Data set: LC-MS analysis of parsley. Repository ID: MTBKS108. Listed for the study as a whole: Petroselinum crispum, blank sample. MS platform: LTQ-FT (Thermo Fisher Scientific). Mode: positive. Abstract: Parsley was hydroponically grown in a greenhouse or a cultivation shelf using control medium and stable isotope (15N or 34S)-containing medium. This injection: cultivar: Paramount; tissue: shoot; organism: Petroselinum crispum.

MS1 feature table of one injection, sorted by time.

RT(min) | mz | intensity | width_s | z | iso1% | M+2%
10.00 | 552.917 | 4.0e4 | 10 | - | - | -
10.00 | 555.910 | 3.9e4 | 11 | - | - | -
10.00 | 676.598 | 3.9e4 | 11 | - | - | -
10.02 | 1105.731 | 9.9e4 | 15 | - | - | -
10.02 | 394.915 | 7.0e4 | 11 | - | - | -
10.02 | 483.905 | 6.5e4 | 26 | - | - | -
10.02 | 460.732 | 6.4e4 | 11 | - | - | -
10.02 | 425.293 | 5.4e4 | 22 | - | - | -
10.02 | 553.913 | 4.6e4 | 5 | - | - | -
10.02 | 208.038 | 4.1e4 | 37 | - | - | -
10.02 | 234.961 | 4.1e4 | 22 | - | - | -
10.76 | 614.335 | 6.7e4 | 8 | - | - | -
10.76 | 932.590 | 6.5e4 | 11 | - | - | -
10.76 | 552.903 | 5.7e4 | 8 | - | - | -
10.76 | 691.126 | 5.6e4 | 8 | - | - | -
10.76 | 830.656 | 3.9e4 | 11 | - | - | -
10.76 | 653.699 | 3.8e4 | 11 | 1 | 56 | -
10.79 | 694.680 | 1.4e5 | 12 | 1 | 36 | 55
10.79 | 610.719 | 1.3e5 | 12 | - | - | -
10.79 | 762.668 | 1.1e5 | 12 | 1 | 21 | 51
10.79 | 678.707 | 1.1e5 | 14 | 1 | 20 | 61
10.79 | 526.758 | 1.1e5 | 12 | - | - | -
10.79 | 862.604 | 1.1e5 | 11 | 1 | 35 | 89
10.79 | 594.745 | 1.1e5 | 11 | - | - | -
10.79 | 964.538 | 1.1e5 | 11 | 1 | 21 | 43
10.79 | 962.539 | 1.0e5 | 11 | - | - | -
10.79 | 778.642 | 1.0e5 | 11 | 1 | 40 | 76
10.79 | 846.630 | 1.0e5 | 11 | 1 | 28 | 78
10.79 | 442.796 | 8.3e4 | 14 | - | - | -
10.79 | 930.592 | 7.7e4 | 11 | - | - | -
10.79 | 612.717 | 7.2e4 | 11 | - | - | -
10.79 | 669.673 | 6.9e4 | 9 | 1 | 45 | -
10.79 | 946.566 | 6.6e4 | 11 | 1 | 52 | 101
10.79 | 1046.502 | 5.9e4 | 9 | 1 | 37 | 102
10.79 | 1014.552 | 5.5e4 | 11 | 1 | 27 | 77
10.79 | 596.743 | 5.3e4 | 11 | - | - | -
10.79 | 668.674 | 5.2e4 | 9 | - | - | -
10.79 | 714.651 | 5.2e4 | 10 | - | - | -
10.79 | 882.573 | 4.9e4 | 11 | - | - | -
10.79 | 1030.528 | 4.5e4 | 11 | 1 | 49 | 99
10.79 | 753.635 | 4.4e4 | 9 | 1 | 56 | -
10.79 | 798.612 | 4.2e4 | 11 | - | - | -
10.79 | 821.621 | 4.1e4 | 9 | 1 | 58 | 32
10.79 | 662.733 | 3.8e4 | 12 | - | - | -
10.79 | 787.628 | 3.8e4 | 9 | 1 | 75 | -
10.79 | 703.666 | 3.8e4 | 11 | 1 | 37 | -
10.79 | 512.782 | 3.8e4 | 12 | - | - | -
10.79 | 1132.460 | 3.7e4 | 6 | - | - | -
10.79 | 914.618 | 3.7e4 | 9 | - | - | -
10.79 | 258.899 | 3.7e4 | 24 | - | - | -
10.79 | 752.636 | 3.6e4 | 7 | - | - | -
10.81 | 292.845 | 1.2e5 | 15 | - | - | -
10.81 | 510.784 | 1.1e5 | 12 | - | - | -
10.81 | 376.807 | 1.1e5 | 12 | - | - | -
10.81 | 426.822 | 6.5e4 | 14 | - | - | -
10.81 | 342.861 | 6.1e4 | 12 | - | - | -
10.81 | 661.686 | 5.2e4 | 10 | 1 | 39 | -
10.81 | 737.660 | 5.1e4 | 9 | 1 | 40 | -
10.81 | 274.873 | 5.0e4 | 15 | - | - | -
10.81 | 528.756 | 4.4e4 | 14 | - | - | -
10.81 | 546.728 | 4.2e4 | 12 | - | - | -
10.86 | 770.620 | 6.9e4 | 16 | - | - | -
10.86 | 856.581 | 3.7e4 | 7 | - | - | -
10.89 | 618.671 | 8.0e4 | 14 | - | - | -
10.91 | 636.643 | 1.2e5 | 14 | - | - | -
10.91 | 614.306 | 9.6e4 | 13 | - | - | -
10.91 | 552.871 | 8.7e4 | 12 | - | - | -
10.91 | 214.837 | 6.1e4 | 10 | - | - | -
10.91 | 896.480 | 5.8e4 | 10 | - | - | -
10.91 | 794.547 | 5.1e4 | 9 | - | - | -
10.91 | 450.748 | 4.7e4 | 14 | - | - | -
10.91 | 962.470 | 3.7e4 | 12 | - | - | -
10.91 | 864.533 | 3.6e4 | 9 | - | - | -
10.93 | 726.558 | 1.4e5 | 9 | - | - | -
10.93 | 810.520 | 1.1e5 | 10 | - | - | -
10.93 | 614.296 | 1.0e5 | 9 | - | - | -
10.93 | 894.482 | 8.8e4 | 10 | - | - | -
10.93 | 474.674 | 8.7e4 | 9 | - | - | -
10.93 | 728.557 | 8.0e4 | 9 | - | - | -
10.93 | 560.634 | 7.9e4 | 9 | - | - | -
10.93 | 644.596 | 7.5e4 | 9 | - | - | -
10.93 | 812.519 | 7.3e4 | 9 | - | - | -
10.93 | 694.611 | 6.4e4 | 9 | - | - | -
10.93 | 710.585 | 6.3e4 | 9 | - | - | -
10.93 | 610.650 | 6.0e4 | 10 | - | - | -
10.93 | 436.719 | 5.8e4 | 7 | - | - | -
10.93 | 778.573 | 5.4e4 | 9 | - | - | -
10.93 | 300.798 | 5.3e4 | 10 | - | - | -
10.93 | 862.535 | 5.1e4 | 12 | - | - | -
10.93 | 818.472 | 5.0e4 | 7 | - | - | -
10.93 | 476.673 | 4.4e4 | 6 | - | - | -
10.93 | 434.774 | 4.3e4 | 12 | - | - | -
10.93 | 542.662 | 4.2e4 | 7 | - | - | -
10.93 | 796.544 | 3.8e4 | 10 | - | - | -
10.93 | 902.434 | 3.8e4 | 6 | - | - | -
10.93 | 878.507 | 3.8e4 | 13 | - | - | -
10.93 | 526.688 | 3.7e4 | 9 | - | - | -
10.93 | 820.471 | 3.6e4 | 7 | - | - | -
10.96 | 214.838 | 1.2e5 | 7 | - | - | -
10.96 | 468.720 | 1.0e5 | 14 | - | - | -
10.96 | 384.759 | 8.3e4 | 12 | - | - | -
10.96 | 626.623 | 6.5e4 | 9 | - | - | -
10.96 | 518.736 | 5.7e4 | 14 | - | - | -
10.96 | 712.583 | 4.6e4 | 7 | - | - | -
10.96 | 978.444 | 4.5e4 | 9 | - | - | -
10.96 | 366.787 | 3.9e4 | 12 | - | - | -
10.98 | 720.605 | 1.2e5 | 16 | - | - | -
10.98 | 552.682 | 1.1e5 | 16 | - | - | -
10.98 | 691.112 | 9.1e4 | 6 | - | - | -
10.98 | 534.710 | 7.0e4 | 14 | - | - | -
10.98 | 502.627 | 6.3e4 | 7 | - | - | -
10.98 | 870.556 | 5.8e4 | 14 | - | - | -
10.98 | 980.442 | 5.2e4 | 10 | - | - | -
10.98 | 789.837 | 4.9e4 | 7 | - | - | -
10.98 | 772.619 | 3.8e4 | 14 | - | - | -
10.98 | 394.924 | 3.8e4 | 20 | - | - | -
10.98 | 460.745 | 3.7e4 | 18 | - | - | -
11.00 | 804.566 | 1.1e5 | 17 | - | - | -
11.00 | 886.530 | 1.1e5 | 16 | - | - | -
11.00 | 888.528 | 9.8e4 | 17 | - | - | -
11.00 | 702.632 | 7.8e4 | 14 | - | - | -
11.00 | 602.697 | 7.6e4 | 19 | - | - | -
11.00 | 854.582 | 7.5e4 | 8 | - | - | -
11.00 | 972.489 | 7.2e4 | 8 | - | - | -
11.00 | 686.659 | 6.1e4 | 16 | - | - | -
11.00 | 786.594 | 5.8e4 | 16 | - | - | -
11.00 | 704.631 | 4.6e4 | 16 | - | - | -
11.00 | 1024.504 | 4.6e4 | 13 | - | - | -
11.00 | 620.669 | 4.4e4 | 13 | - | - | -
11.00 | 872.553 | 4.3e4 | 13 | - | - | -
11.00 | 1138.415 | 4.2e4 | 10 | - | - | -
11.00 | 954.518 | 4.0e4 | 17 | - | - | -
11.00 | 688.657 | 3.9e4 | 13 | - | - | -
11.00 | 1022.505 | 3.8e4 | 17 | - | - | -
11.00 | 1140.410 | 3.7e4 | 7 | - | - | -
11.03 | 552.901 | 7.7e4 | 8 | - | - | -
11.03 | 970.492 | 7.6e4 | 8 | - | - | -
11.03 | 1054.454 | 5.0e4 | 17 | - | - | -
11.03 | 940.541 | 5.0e4 | 8 | - | - | -
11.03 | 1056.451 | 5.0e4 | 19 | - | - | -
11.03 | 715.628 | 4.7e4 | 10 | - | - | -
11.03 | 938.545 | 4.7e4 | 7 | - | - | -
11.03 | 631.668 | 4.2e4 | 11 | - | - | -
11.05 | 612.717 | 8.3e4 | 7 | - | - | -
11.05 | 745.647 | 3.8e4 | 14 | - | - | -
11.05 | 867.580 | 3.7e4 | 7 | - | - | -
11.07 | 552.879 | 1.3e5 | 11 | - | - | -
11.07 | 614.306 | 1.0e5 | 11 | - | - | -
11.07 | 358.835 | 8.8e4 | 18 | - | - | -
11.07 | 1032.526 | 5.4e4 | 15 | - | - | -
11.07 | 444.794 | 4.0e4 | 18 | - | - | -
11.10 | 764.666 | 8.3e4 | 15 | - | - | -
11.10 | 661.685 | 4.3e4 | 12 | - | - | -
11.10 | 830.793 | 3.7e4 | 8 | - | - | -
11.10 | 813.635 | 3.6e4 | 8 | - | - | -
11.12 | 442.796 | 9.8e4 | 17 | - | - | -
11.12 | 669.673 | 7.9e4 | 15 | 1 | 69 | -
11.12 | 948.563 | 7.7e4 | 17 | - | - | -
11.12 | 695.679 | 6.8e4 | 12 | - | - | -
11.12 | 528.756 | 6.4e4 | 17 | - | - | -
11.12 | 737.660 | 5.9e4 | 12 | - | - | -
11.12 | 662.733 | 5.4e4 | 14 | - | - | -
11.12 | 787.628 | 4.8e4 | 11 | - | - | -
11.12 | 619.704 | 4.6e4 | 12 | - | - | -
11.12 | 410.985 | 4.5e4 | 7 | - | - | -
11.12 | 578.908 | 4.4e4 | 10 | - | - | -
11.12 | 459.773 | 4.0e4 | 14 | - | - | -
11.12 | 1082.542 | 3.9e4 | 10 | - | - | -
11.12 | 1098.515 | 3.8e4 | 12 | - | - | -
11.12 | 898.643 | 3.8e4 | 11 | - | - | -
11.12 | 1005.519 | 3.6e4 | 8 | - | - | -
11.14 | 878.673 | 7.7e4 | 10 | - | - | -
11.14 | 546.728 | 7.1e4 | 17 | - | - | -
11.14 | 504.872 | 7.1e4 | 8 | - | - | -
11.14 | 596.743 | 7.1e4 | 18 | - | - | -
11.14 | 336.949 | 6.0e4 | 10 | - | - | -
11.14 | 962.635 | 5.9e4 | 10 | - | - | -
11.14 | 462.766 | 5.0e4 | 15 | - | - | -
11.14 | 662.870 | 4.9e4 | 7 | - | - | -
11.14 | 1130.560 | 4.5e4 | 8 | - | - | -
11.14 | 394.932 | 4.5e4 | 11 | - | - | -
11.14 | 258.899 | 4.4e4 | 18 | - | - | -
11.14 | 746.831 | 3.9e4 | 10 | - | - | -
11.14 | 428.820 | 3.8e4 | 15 | - | - | -
11.17 | 778.642 | 1.4e5 | 15 | 1 | 50 | 74
11.17 | 526.758 | 1.3e5 | 17 | - | - | -
11.17 | 1046.501 | 1.1e5 | 15 | 1 | 26 | 107
11.17 | 696.678 | 9.7e4 | 17 | - | - | -
11.17 | 502.626 | 9.4e4 | 8 | - | - | -
11.17 | 794.712 | 8.6e4 | 10 | - | - | -
11.17 | 630.689 | 7.0e4 | 15 | - | - | -
11.17 | 710.751 | 6.8e4 | 10 | - | - | -
11.17 | 274.873 | 6.8e4 | 14 | - | - | -
11.17 | 1016.551 | 6.5e4 | 14 | - | - | -
11.17 | 880.672 | 5.9e4 | 11 | - | - | -
11.17 | 1130.462 | 5.9e4 | 14 | - | - | -
11.17 | 821.621 | 5.8e4 | 11 | - | - | -
11.17 | 703.666 | 5.6e4 | 12 | - | - | -
11.17 | 964.633 | 5.4e4 | 7 | - | - | -
11.17 | 754.634 | 5.4e4 | 10 | - | - | -
11.17 | 736.661 | 5.3e4 | 11 | - | - | -
11.17 | 712.748 | 5.3e4 | 10 | - | - | -
11.17 | 686.693 | 5.3e4 | 8 | 1 | 62 | -
11.17 | 796.711 | 5.2e4 | 8 | - | - | -
11.17 | 653.699 | 5.1e4 | 12 | - | - | -
11.17 | 752.635 | 5.0e4 | 11 | - | - | -
11.17 | 1100.513 | 4.8e4 | 11 | - | - | -
11.17 | 1116.486 | 4.1e4 | 12 | - | - | -
11.17 | 914.617 | 4.0e4 | 19 | - | - | -
11.17 | 1050.498 | 4.0e4 | 14 | - | - | -
11.17 | 850.625 | 3.8e4 | 12 | - | - | -
11.17 | 796.662 | 3.7e4 | 8 | - | - | -
11.19 | 846.630 | 1.2e5 | 15 | 1 | 31 | 83
11.19 | 426.822 | 1.1e5 | 19 | - | - | -
11.19 | 930.592 | 1.1e5 | 15 | 1 | 29 | 77
11.19 | 946.565 | 9.9e4 | 14 | 1 | 47 | -
11.19 | 714.650 | 9.2e4 | 14 | - | - | -
11.19 | 798.612 | 8.8e4 | 15 | - | - | -
11.19 | 680.705 | 8.5e4 | 15 | - | - | -
11.19 | 1014.553 | 7.9e4 | 14 | - | - | -
11.19 | 668.674 | 7.8e4 | 14 | - | - | -
11.19 | 882.573 | 7.7e4 | 14 | - | - | -
11.19 | 394.923 | 6.3e4 | 19 | - | - | -
11.19 | 830.656 | 5.9e4 | 14 | - | - | -
11.19 | 1132.461 | 5.9e4 | 12 | - | - | -
11.19 | 921.454 | 5.7e4 | 14 | - | - | -
11.19 | 837.597 | 5.4e4 | 11 | 1 | 72 | -
11.19 | 585.711 | 5.2e4 | 14 | - | - | -
11.19 | 368.595 | 4.6e4 | 11 | - | - | -
11.19 | 660.687 | 4.4e4 | 8 | - | - | -
11.19 | 906.582 | 4.4e4 | 10 | - | - | -
11.19 | 990.543 | 4.1e4 | 11 | - | - | -
11.19 | 702.668 | 4.1e4 | 11 | - | - | -
11.19 | 913.571 | 3.8e4 | 10 | 1 | 90 | 48
11.19 | 920.559 | 3.8e4 | 10 | - | - | -
11.19 | 744.648 | 3.7e4 | 18 | - | - | -
11.19 | 654.697 | 3.7e4 | 12 | - | - | -
11.19 | 1114.490 | 3.6e4 | 11 | - | - | -
11.21 | 1030.528 | 5.8e4 | 17 | - | - | -
11.21 | 746.694 | 5.5e4 | 14 | - | - | -
11.21 | 425.300 | 5.4e4 | 16 | - | - | -
11.21 | 922.556 | 4.9e4 | 5 | - | - | -
11.23 | 394.929 | 7.1e4 | 10 | - | - | -
11.23 | 584.712 | 4.5e4 | 15 | - | - | -
11.26 | 1105.734 | 6.9e4 | 10 | - | - | -
11.26 | 952.530 | 4.5e4 | 14 | - | - | -
11.26 | 674.640 | 4.0e4 | 11 | - | - | -
11.28 | 789.821 | 9.8e4 | 18 | - | - | -
11.28 | 700.646 | 8.9e4 | 14 | - | - | -
11.28 | 852.595 | 6.9e4 | 12 | - | - | -
11.28 | 675.639 | 6.5e4 | 10 | 1 | 66 | -
11.28 | 868.569 | 6.3e4 | 12 | - | - | -
11.28 | 784.608 | 6.3e4 | 14 | - | - | -
11.28 | 460.737 | 6.0e4 | 15 | - | - | -
11.28 | 550.696 | 5.7e4 | 14 | - | - | -
11.28 | 804.576 | 5.7e4 | 15 | - | - | -
11.28 | 870.567 | 5.3e4 | 11 | - | - | -
11.28 | 954.530 | 4.4e4 | 14 | - | - | -
11.28 | 633.657 | 4.2e4 | 12 | - | - | -
11.28 | 618.683 | 3.8e4 | 10 | - | - | -
11.28 | 598.699 | 3.7e4 | 11 | - | - | -
11.30 | 770.589 | 1.1e5 | 8 | - | - | -
11.30 | 510.742 | 9.3e4 | 12 | - | - | -
11.30 | 600.668 | 8.4e4 | 8 | - | - | -
11.30 | 394.790 | 8.3e4 | 8 | - | - | -
11.30 | 808.544 | 8.0e4 | 8 | - | - | -
11.30 | 822.560 | 7.5e4 | 7 | - | - | -
11.30 | 212.852 | 7.5e4 | 9 | - | - | -
11.30 | 616.685 | 7.3e4 | 14 | - | - | -
11.30 | 652.682 | 6.7e4 | 9 | - | - | -
11.30 | 614.286 | 6.2e4 | 7 | - | - | -
11.30 | 518.705 | 6.1e4 | 8 | - | - | -
11.30 | 344.817 | 6.1e4 | 8 | - | - | -
11.30 | 936.514 | 5.9e4 | 7 | - | - | -
11.30 | 936.556 | 5.8e4 | 19 | - | - | -
11.30 | 702.644 | 5.4e4 | 14 | - | - | -
11.30 | 691.077 | 4.9e4 | 15 | - | - | -
11.30 | 988.485 | 4.0e4 | 7 | - | - | -
11.30 | 258.856 | 3.8e4 | 10 | - | - | -
11.32 | 596.701 | 1.4e5 | 12 | - | - | -
11.32 | 686.628 | 1.3e5 | 10 | - | - | -
11.32 | 258.857 | 1.3e5 | 9 | - | - | -
11.32 | 502.634 | 1.1e5 | 14 | - | - | -
11.32 | 432.746 | 1.1e5 | 8 | - | - | -
11.32 | 382.773 | 1.0e5 | 11 | - | - | -
11.32 | 820.563 | 9.0e4 | 7 | - | - | -
11.32 | 736.602 | 8.7e4 | 7 | - | - | -
11.32 | 806.548 | 8.3e4 | 10 | - | - | -
11.32 | 648.672 | 8.1e4 | 8 | - | - | -
11.32 | 858.520 | 7.9e4 | 5 | - | - | -
11.32 | 854.552 | 7.6e4 | 8 | - | - | -
11.32 | 426.780 | 7.0e4 | 12 | - | - | -
11.32 | 892.508 | 6.5e4 | 8 | - | - | -
11.32 | 738.601 | 6.0e4 | 5 | - | - | -
11.32 | 432.788 | 5.1e4 | 11 | - | - | -
11.32 | 532.724 | 4.9e4 | 11 | - | - | -
11.32 | 602.709 | 4.5e4 | 10 | - | - | -
11.32 | 602.667 | 4.5e4 | 7 | - | - | -
11.32 | 448.762 | 4.5e4 | 12 | - | - | -
11.32 | 690.639 | 4.4e4 | 8 | - | - | -
11.32 | 938.513 | 4.2e4 | 7 | - | - | -
11.32 | 310.828 | 4.2e4 | 6 | - | - | -
11.32 | 820.605 | 4.1e4 | 8 | - | - | -
11.32 | 668.657 | 4.0e4 | 5 | - | - | -
11.32 | 692.635 | 3.6e4 | 8 | - | - | -
11.35 | 466.734 | 1.3e5 | 12 | - | - | -
11.35 | 789.838 | 9.6e4 | 9 | - | - | -
11.35 | 296.813 | 8.9e4 | 11 | - | - | -
11.35 | 516.750 | 8.4e4 | 12 | - | - | -
11.35 | 852.554 | 7.7e4 | 8 | - | - | -
11.35 | 890.509 | 7.5e4 | 9 | - | - | -
11.35 | 839.164 | 6.9e4 | 53 | - | - | -
11.35 | 425.306 | 6.8e4 | 19 | - | - | -
11.35 | 860.518 | 6.7e4 | 5 | - | - | -
11.35 | 858.563 | 5.5e4 | 10 | - | - | -
11.35 | 212.851 | 5.2e4 | 11 | - | - | -
11.35 | 840.144 | 4.5e4 | 31 | - | - | -
11.35 | 846.589 | 4.5e4 | 23 | - | - | -
11.35 | 742.627 | 4.1e4 | 8 | 1 | 65 | -
11.35 | 974.470 | 4.1e4 | 7 | - | - | -
11.35 | 1020.474 | 3.8e4 | 8 | - | - | -
11.35 | 942.525 | 3.8e4 | 7 | - | - | -
11.35 | 759.602 | 3.8e4 | 12 | - | - | -
11.35 | 1022.474 | 3.7e4 | 10 | - | - | -
11.37 | 548.697 | 1.3e5 | 14 | - | - | -
11.37 | 502.640 | 1.1e5 | 9 | - | - | -
11.37 | 768.634 | 1.0e5 | 15 | - | - | -
11.37 | 789.852 | 9.9e4 | 5 | - | - | -
11.37 | 684.673 | 8.9e4 | 14 | - | - | -
11.37 | 600.711 | 8.8e4 | 11 | - | - | -
11.37 | 846.071 | 7.7e4 | 52 | - | - | -
11.37 | 686.670 | 6.8e4 | 12 | - | - | -
11.37 | 888.540 | 6.6e4 | 12 | - | - | -
11.37 | 425.313 | 5.7e4 | 13 | - | - | -
11.37 | 671.656 | 5.3e4 | 12 | - | - | -
11.37 | 1138.426 | 5.3e4 | 12 | - | - | -
11.37 | 938.555 | 5.2e4 | 14 | - | - | -
11.37 | 1038.491 | 4.5e4 | 11 | - | - | -
11.37 | 591.677 | 4.5e4 | 7 | - | - | -
11.39 | 680.662 | 1.3e5 | 12 | - | - | -
11.39 | 968.505 | 1.3e5 | 15 | 1 | 34 | 85
11.39 | 1054.466 | 8.9e4 | 14 | - | - | -
11.39 | 1052.466 | 7.6e4 | 16 | - | - | -
11.39 | 762.625 | 7.1e4 | 14 | - | - | -
11.39 | 786.606 | 6.6e4 | 12 | - | - | -
11.39 | 1136.429 | 6.6e4 | 15 | - | - | -
11.39 | 770.632 | 6.5e4 | 15 | - | - | -
11.39 | 672.655 | 6.1e4 | 7 | - | - | -
11.39 | 1020.519 | 5.1e4 | 15 | - | - | -
11.39 | 713.638 | 4.7e4 | 7 | - | - | -
11.39 | 756.617 | 4.7e4 | 15 | - | - | -
11.39 | 673.654 | 4.4e4 | 9 | - | - | -
11.39 | 720.615 | 4.3e4 | 15 | - | - | -
11.39 | 960.960 | 4.0e4 | 29 | - | - | -
11.39 | 1120.451 | 3.9e4 | 11 | - | - | -
11.39 | 848.586 | 3.7e4 | 14 | - | - | -
11.39 | 972.503 | 3.7e4 | 12 | - | - | -
11.39 | 799.597 | 3.6e4 | 15 | - | - | -
11.41 | 691.143 | 1.4e5 | 11 | - | - | -
11.41 | 258.899 | 8.3e4 | 12 | - | - | -
11.41 | 630.675 | 6.0e4 | 18 | - | - | -
11.41 | 629.676 | 5.3e4 | 16 | - | - | -
11.41 | 274.873 | 5.3e4 | 21 | - | - | -
11.41 | 378.804 | 4.0e4 | 5 | - | - | -
11.44 | 862.604 | 1.3e5 | 14 | - | - | -
11.44 | 789.864 | 1.1e5 | 9 | - | - | -
11.44 | 612.717 | 9.7e4 | 14 | - | - | -
11.44 | 752.632 | 7.6e4 | 13 | - | - | -
11.44 | 922.557 | 7.3e4 | 16 | - | - | -
11.44 | 394.941 | 7.1e4 | 9 | - | - | -
11.44 | 425.320 | 5.9e4 | 8 | - | - | -
11.44 | 1032.525 | 5.7e4 | 12 | - | - | -
11.44 | 559.886 | 3.8e4 | 51 | - | - | -
11.46 | 502.643 | 1.4e5 | 22 | - | - | -
11.46 | 778.642 | 1.2e5 | 16 | 1 | 42 | 76
11.46 | 342.861 | 1.1e5 | 12 | - | - | -
11.46 | 946.565 | 7.9e4 | 13 | - | - | -
11.46 | 921.500 | 7.3e4 | 13 | - | - | -
11.46 | 460.760 | 6.9e4 | 12 | - | - | -
11.46 | 737.660 | 5.5e4 | 13 | - | - | -
11.46 | 713.654 | 5.0e4 | 14 | - | - | -
11.46 | 829.609 | 4.5e4 | 9 | - | - | -
11.48 | 526.758 | 1.2e5 | 13 | - | - | -
11.48 | 948.564 | 7.3e4 | 12 | - | - | -
11.48 | 394.947 | 6.6e4 | 11 | - | - | -
11.48 | 1343.880 | 6.3e4 | 45 | - | - | -
11.48 | 502.660 | 6.1e4 | 7 | - | - | -
11.48 | 561.634 | 5.7e4 | 44 | - | - | -
11.48 | 821.622 | 5.1e4 | 14 | - | - | -
11.48 | 368.617 | 4.6e4 | 16 | - | - | -
11.48 | 450.738 | 4.4e4 | 13 | - | - | -
11.50 | 532.703 | 1.1e5 | 12 | - | - | -
11.50 | 618.662 | 1.1e5 | 10 | - | - | -
11.50 | 838.596 | 9.8e4 | 13 | - | - | -
11.50 | 696.678 | 9.4e4 | 16 | - | - | -
11.50 | 394.934 | 9.2e4 | 24 | - | - | -
11.50 | 534.700 | 9.2e4 | 10 | - | - | -
11.50 | 841.126 | 9.1e4 | 45 | - | - | -
11.50 | 700.625 | 8.8e4 | 10 | - | - | -
11.50 | 1105.790 | 8.7e4 | 9 | - | - | -
